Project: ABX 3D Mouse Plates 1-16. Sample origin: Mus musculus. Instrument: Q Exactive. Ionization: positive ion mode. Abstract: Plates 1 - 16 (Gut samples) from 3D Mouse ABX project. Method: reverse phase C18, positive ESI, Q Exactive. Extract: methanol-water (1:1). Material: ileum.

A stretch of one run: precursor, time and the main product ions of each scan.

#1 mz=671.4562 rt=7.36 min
<pre>
83.0714	2
317.1788	100
318.1817	7
319.1936	22
335.1906	24
337.2051	30
393.2319	5
</pre>

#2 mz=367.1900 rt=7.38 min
<pre>
116.9719	56
131.0005	29
145.0157	29
158.9953	44
173.0110	74
174.9902	94
177.0057	53
189.0061	97
303.1472	100
321.1567	78
</pre>

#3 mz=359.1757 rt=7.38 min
<pre>
55.9352	5
56.0300	4
56.9652	5
295.6775	7
317.1789	100
318.1822	54
335.1901	35
</pre>

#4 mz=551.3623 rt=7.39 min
<pre>
55.9350	100
71.9297	34
72.9374	57
90.9479	82
113.9764	40
129.9715	29
131.9867	59
151.9767	61
282.1271	54
319.1566	29
</pre>

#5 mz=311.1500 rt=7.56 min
<pre>
131.0004	29
143.0003	23
157.0161	18
170.9954	22
174.9902	58
181.0519	14
185.0110	38
189.0059	100
199.0268	22
203.0215	41
</pre>

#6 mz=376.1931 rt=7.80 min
<pre>
112.0283	6
244.1514	3
331.1349	6
333.1512	14
334.1596	14
335.1669	100
336.1707	8
353.1790	4
</pre>

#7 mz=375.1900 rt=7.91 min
<pre>
55.9350	9
72.9379	6
237.0576	5
277.0892	9
279.2250	5
332.1443	10
333.1512	8
334.1597	77
335.1671	100
353.1845	6
</pre>

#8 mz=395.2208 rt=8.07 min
<pre>
116.9721	42
158.9954	34
173.0110	67
174.9903	83
177.0059	60
189.0058	91
203.0216	30
313.1668	36
331.1781	100
349.1895	68
</pre>

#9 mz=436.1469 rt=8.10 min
<pre>
112.9999	56
169.0264	100
173.0122	9
177.0059	8
189.0071	10
313.1671	17
331.1782	28
349.1898	28
395.1200	24
413.1332	8
</pre>

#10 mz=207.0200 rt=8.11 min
<pre>
113.9638	5
115.9642	100
116.9722	4
133.9748	43
156.9908	6
165.9916	5
184.0018	14
</pre>

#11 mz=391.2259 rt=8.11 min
<pre>
307.1357	15
309.1510	33
311.1660	15
325.1448	5
327.1624	17
329.1776	100
330.1815	8
347.1893	60
348.1934	7
365.1991	5
</pre>

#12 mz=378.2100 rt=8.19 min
<pre>
57.0705	4
255.0688	3
333.1516	10
335.1672	54
336.1740	9
337.1824	82
338.1870	9
353.1776	5
355.1939	100
356.1966	9
</pre>

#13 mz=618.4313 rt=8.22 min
<pre>
55.9350	32
72.9374	27
90.9480	27
238.0659	27
252.0809	33
256.0767	32
269.0847	30
270.0913	25
334.1602	26
336.1744	100
</pre>

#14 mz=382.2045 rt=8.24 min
<pre>
132.9959	12
172.9907	22
176.9852	41
187.0059	41
189.0064	12
191.0010	100
201.0224	31
205.0167	57
339.1644	19
341.1785	38
</pre>

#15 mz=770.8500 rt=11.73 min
<pre>
71.8767	5
90.9770	39
158.9647	35
226.9515	100
347.2657	7
362.9287	8
464.9720	6
471.8483	7
477.7836	6
665.0061	7
</pre>

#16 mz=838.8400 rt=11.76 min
<pre>
90.9767	41
158.9644	44
226.9519	100
276.7939	2
362.9272	16
385.0827	2
430.9155	9
</pre>

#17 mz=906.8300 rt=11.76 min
<pre>
90.9767	42
120.0120	2
158.9645	47
172.0994	2
226.9519	100
272.7280	2
362.9270	16
430.9142	12
823.2383	2
</pre>

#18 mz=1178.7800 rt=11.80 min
<pre>
90.9767	31
158.9644	40
226.9519	100
294.9397	4
362.9271	20
430.9158	13
498.9051	3
</pre>

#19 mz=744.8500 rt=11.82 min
<pre>
64.9779	56
90.9772	4
158.9643	5
166.0283	3
200.9524	100
226.9532	3
231.2278	3
275.0771	3
336.9277	32
404.9174	5
</pre>

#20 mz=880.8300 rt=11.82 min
<pre>
64.9779	39
90.9769	27
131.0370	7
158.9644	29
193.8895	7
200.9524	100
226.9520	24
302.8475	6
336.9282	40
470.9662	7
</pre>

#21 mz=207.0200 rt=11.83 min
<pre>
115.9642	100
116.9723	7
133.9748	45
156.9910	4
165.9912	5
184.0018	11
</pre>
